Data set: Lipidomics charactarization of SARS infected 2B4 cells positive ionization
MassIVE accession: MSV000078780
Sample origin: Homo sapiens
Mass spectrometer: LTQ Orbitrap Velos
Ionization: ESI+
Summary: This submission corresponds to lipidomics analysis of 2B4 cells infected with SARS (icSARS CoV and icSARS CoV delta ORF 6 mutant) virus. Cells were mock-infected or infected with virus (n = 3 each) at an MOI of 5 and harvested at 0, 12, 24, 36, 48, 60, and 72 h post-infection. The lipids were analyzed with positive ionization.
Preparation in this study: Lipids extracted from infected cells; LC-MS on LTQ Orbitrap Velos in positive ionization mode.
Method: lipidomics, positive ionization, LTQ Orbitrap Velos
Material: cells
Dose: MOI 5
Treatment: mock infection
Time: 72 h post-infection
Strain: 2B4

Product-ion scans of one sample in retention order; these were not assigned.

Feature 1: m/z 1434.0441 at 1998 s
- large [>50%]: 730.561 / 704.566
- medium [10-50%]: 718.664 / 744.591
- small [<10%]: 887.635 / 913.708 / 1375.115

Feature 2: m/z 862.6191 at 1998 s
- large [>50%]: 184.072
- medium [10-50%]: 207.997 / 236.028 / 264.267
- small [<10%]: 543.434 / 146.981 / 263.711 / 786.768 / 532.943 / 336.906 / 416.754 / 196.236 / 472.801 / 148.015 / 139.104 / 840.585 / 557.784 / 123.942

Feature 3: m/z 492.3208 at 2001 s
- large [>50%]: 475.325 / 474.441
- medium [10-50%]: 436.260 / 437.215 / 264.243 / 435.300
- small [<10%]: 483.665 / 462.564 / 252.266 / 439.324 / 380.320 / 253.256 / 282.320 / 451.281 / 236.202 / 419.264 / 456.441

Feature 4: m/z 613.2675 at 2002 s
- large [>50%]: 596.207
- medium [10-50%]: 239.192 / 340.005
- small [<10%]: 557.402 / 594.927

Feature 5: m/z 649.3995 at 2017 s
- large [>50%]: 537.274 / 387.170
- medium [10-50%]: 363.170 / 593.336 / 481.211 / 495.263 / 331.108 / 191.142
- small [<10%]: 307.108 / 175.111 / 419.232 / 439.201 / 551.326 / 443.233 / 649.399 / 184.073 / 425.149

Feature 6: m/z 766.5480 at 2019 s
- large [>50%]: 184.016 / 625.554
- medium [10-50%]: 679.471 / 748.515 / 749.596
- small [<10%]: 403.249 / 185.015 / 375.231 / 706.552 / 707.530 / 364.197 / 583.389 / 668.519 / 624.538 / 186.007

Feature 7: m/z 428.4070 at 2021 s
- large [>50%]: 428.413 / 270.260 / 185.113
- small [<10%]: 410.364 / 341.004 / 355.187 / 244.224 / 269.186 / 185.998 / 318.996 / 299.192 / 271.250 / 309.281 / 411.293

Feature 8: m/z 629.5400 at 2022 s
- large [>50%]: 341.280
- medium [10-50%]: 342.277 / 345.266 / 343.286
- small [<10%]: 271.188 / 611.536 / 573.436 / 289.213 / 267.304 / 555.503 / 327.226 / 203.140 / 612.454 / 163.059 / 189.092 / 339.275 / 270.194 / 145.031

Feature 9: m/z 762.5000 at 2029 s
- large [>50%]: 621.517
- medium [10-50%]: 577.552 / 184.013
- small [<10%]: 622.228

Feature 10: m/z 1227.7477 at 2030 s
- large [>50%]: 1209.736 / 1006.696
- medium [10-50%]: 1024.758 / 844.692 / 1164.901 / 520.517 / 753.522 / 1008.714 / 862.825 / 899.845 / 990.721 / 900.641 / 752.661 / 968.728 / 1065.799
- small [<10%]: 1210.522 / 1080.746 / 366.170

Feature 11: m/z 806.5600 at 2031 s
- large [>50%]: 183.986
- medium [10-50%]: 607.581 / 788.616
- small [<10%]: 621.579 / 665.533 / 184.981 / 606.583 / 605.580 / 787.740

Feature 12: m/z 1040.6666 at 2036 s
- large [>50%]: 1022.667
- medium [10-50%]: 536.518
- small [<10%]: 860.706 / 554.598 / 518.558 / 1023.518 / 878.679 / 698.609 / 716.641
